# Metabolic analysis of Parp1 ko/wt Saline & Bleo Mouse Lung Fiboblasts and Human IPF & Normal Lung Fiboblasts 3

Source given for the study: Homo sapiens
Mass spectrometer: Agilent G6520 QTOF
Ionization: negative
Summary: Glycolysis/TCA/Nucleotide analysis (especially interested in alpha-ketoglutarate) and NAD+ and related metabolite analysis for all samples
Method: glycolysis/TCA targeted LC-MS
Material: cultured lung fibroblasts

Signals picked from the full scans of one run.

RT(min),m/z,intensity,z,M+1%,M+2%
17.96,444.026,4.0e3,1,17,-
17.96,154.945,2.9e3,-,-,-
17.99,401.004,2.1e3,1,24,-
18.01,421.002,4.2e3,-,-,-
18.01,112.936,2.3e3,-,-,-
18.02,216.995,3.9e3,-,-,-
18.09,176.938,2.9e3,-,-,-
18.09,78.959,2.0e3,-,-,-
18.11,174.946,1.4e4,-,-,-
18.11,216.927,3.6e3,-,-,-
18.11,232.906,3.4e3,-,-,-
18.12,234.912,2.9e3,-,-,-
18.12,314.897,1.9e3,-,-,-
18.14,194.945,2.6e3,-,-,-
18.14,198.918,1.8e3,-,-,-
18.16,176.936,3.0e3,-,-,-
18.16,252.924,1.9e3,-,-,-
18.26,154.943,3.6e3,-,-,-
18.26,217.002,3.0e3,-,-,-
18.32,134.865,2.5e3,-,-,-
18.34,286.911,2.5e3,1,17,-
18.47,194.906,5.4e3,-,-,-
18.47,305.062,1.8e3,-,-,-
18.49,134.893,1.5e4,1,13,37
18.49,649.098,2.0e3,-,-,-
18.49,116.928,1.9e3,-,-,-
18.51,611.142,7.5e3,1,29,17
18.62,210.928,2.4e3,-,-,-
18.67,362.049,1.4e4,1,17,-
18.72,132.867,2.5e3,-,-,-
18.76,457.156,1.4e4,1,26,5
18.76,134.864,3.3e3,-,-,-
18.84,261.067,2.3e3,-,-,-
18.91,208.934,4.0e3,-,-,-
18.94,247.041,4.5e3,-,-,-
18.94,248.036,2.0e3,-,-,-
18.96,249.034,2.2e3,-,-,-
19.02,347.038,2.0e4,1,13,3
19.06,384.994,2.9e3,-,-,-
19.12,343.071,3.0e3,1,38,-
19.17,296.997,2.5e3,-,-,-
19.21,275.016,1.8e4,1,8,-
19.21,312.972,4.2e3,1,10,16
19.29,196.036,1.9e3,-,-,-
19.34,191.019,7.7e4,-,-,-
19.34,197.039,5.3e4,-,-,-
19.34,116.025,6.5e3,-,-,-
19.34,301.012,2.1e3,-,-,-
19.36,111.008,3.8e3,-,-,-
19.39,192.023,6.2e3,-,-,-
19.39,217.002,3.3e3,-,-,-
19.41,294.992,2.9e3,-,-,-
19.42,173.003,2.8e3,-,-,-
19.51,184.985,7.5e3,1,7,-
19.52,129.019,2.6e3,-,-,-
19.54,579.025,7.4e3,1,25,-
19.54,222.941,2.2e3,-,-,-
19.57,616.980,2.3e3,1,19,-
19.61,402.997,1.8e3,-,-,-
19.71,156.989,2.0e3,-,-,-
19.74,402.009,4.1e3,-,-,-
19.99,249.035,2.0e3,-,-,-
20.07,440.948,1.9e3,-,-,-
20.12,426.020,3.8e4,1,14,3
20.12,402.993,9.2e3,1,15,-
20.12,463.975,7.1e3,-,-,-
20.12,448.001,2.4e3,-,-,-
20.14,441.037,4.3e3,-,-,-
20.29,440.129,3.8e3,1,27,-
20.37,283.263,3.4e3,1,17,-
20.59,368.998,2.8e3,-,-,-
20.64,376.943,8.9e3,1,9,12
20.66,338.987,2.7e4,1,8,-
20.66,360.969,2.7e3,-,-,-
20.87,479.970,2.0e3,-,-,-
20.89,442.015,8.2e3,-,-,-
21.26,249.036,2.2e3,-,-,-
21.37,481.976,3.7e3,-,-,-
21.67,402.992,2.3e3,-,-,-
21.69,482.959,8.8e3,1,12,-
21.77,520.915,2.8e3,-,-,-
21.79,996.010,7.1e4,-,-,-
21.79,727.991,4.9e3,1,11,-
21.79,896.013,2.6e3,1,25,-
21.79,691.972,2.4e3,-,-,-
21.79,605.996,1.9e3,-,-,-
21.81,908.051,2.0e3,-,-,-
21.82,505.986,3.8e4,1,14,5
21.84,426.019,7.1e3,1,17,-
21.86,543.942,1.1e4,1,15,14
21.86,426.021,7.4e3,1,16,-
21.86,581.903,2.2e3,1,27,-
21.86,565.926,1.8e3,-,-,-
21.87,527.967,3.7e3,-,-,-
22.12,173.957,2.1e3,-,-,-
22.26,288.908,1.8e3,-,-,-
22.27,959.991,1.9e3,-,-,-
22.31,805.984,1.2e5,1,16,2
22.31,1040.037,4.6e4,-,-,-
22.31,880.020,1.6e4,1,20,-
22.31,120.038,7.6e3,-,-,-
22.31,896.014,2.7e3,1,24,-
22.31,706.992,2.6e3,-,-,-
22.31,1042.041,2.6e3,-,-,-
22.31,785.980,2.4e3,-,-,-
22.31,261.058,1.9e3,-,-,-
22.66,521.981,5.6e3,-,-,-
22.66,559.937,1.9e3,-,-,-
23.17,283.263,3.0e3,-,-,-
23.49,336.895,1.9e3,-,-,-
23.57,258.920,3.3e3,-,-,-
23.87,330.915,1.9e3,-,-,-
24.06,780.026,1.8e3,-,-,-
24.41,136.936,2.8e3,-,-,-
24.65,210.929,4.0e3,-,-,-
24.72,288.908,1.9e3,-,-,-
25.12,174.955,2.7e3,-,-,-
25.37,330.916,2.3e3,1,24,-
25.40,217.004,3.1e3,-,-,-
25.67,174.956,2.3e3,-,-,-
25.72,283.261,2.6e3,1,23,-
25.85,286.910,3.8e3,-,-,-
26.05,336.897,2.5e3,-,-,-
26.15,208.934,8.7e3,-,-,-
26.19,232.923,7.0e3,1,17,-
26.29,258.920,4.8e3,-,-,-
26.39,312.907,2.5e3,-,-,-
26.69,173.957,2.8e3,-,-,-
26.74,174.955,2.8e3,-,-,-
26.80,1062.017,2.9e3,-,-,-
26.84,154.946,1.1e4,-,-,-
26.90,172.957,2.2e4,-,-,-
27.12,235.180,2.4e3,-,-,-
27.15,281.248,2.0e3,-,-,-
27.24,311.167,2.7e3,1,27,-
27.27,256.235,5.4e3,-,-,-
27.27,241.216,2.4e3,1,18,-
27.34,249.037,2.0e3,-,-,-
27.52,261.057,2.0e3,-,-,-
27.77,293.177,2.2e3,-,-,-
28.15,285.100,1.9e3,-,-,-
28.40,293.177,2.0e3,1,24,-
28.55,217.002,3.3e3,-,-,-
28.69,193.053,1.8e3,-,-,-
28.75,285.098,1.9e3,-,-,-
28.89,285.100,2.4e3,-,-,-
29.02,249.035,3.7e3,-,-,-
29.15,285.098,2.0e3,-,-,-
29.39,157.122,2.2e3,-,-,-
29.67,285.102,2.5e3,-,-,-
29.80,241.216,2.1e3,-,-,-
30.15,232.924,2.6e3,-,-,-
30.70,256.234,3.1e3,-,-,-
31.22,217.003,3.2e3,-,-,-
31.42,261.057,3.2e3,1,25,-
31.67,217.002,2.3e3,-,-,-
32.55,210.932,1.8e3,-,-,-
32.70,210.931,2.1e3,-,-,-
33.34,896.015,7.8e3,1,18,-
33.90,1005.969,1.8e3,-,-,-
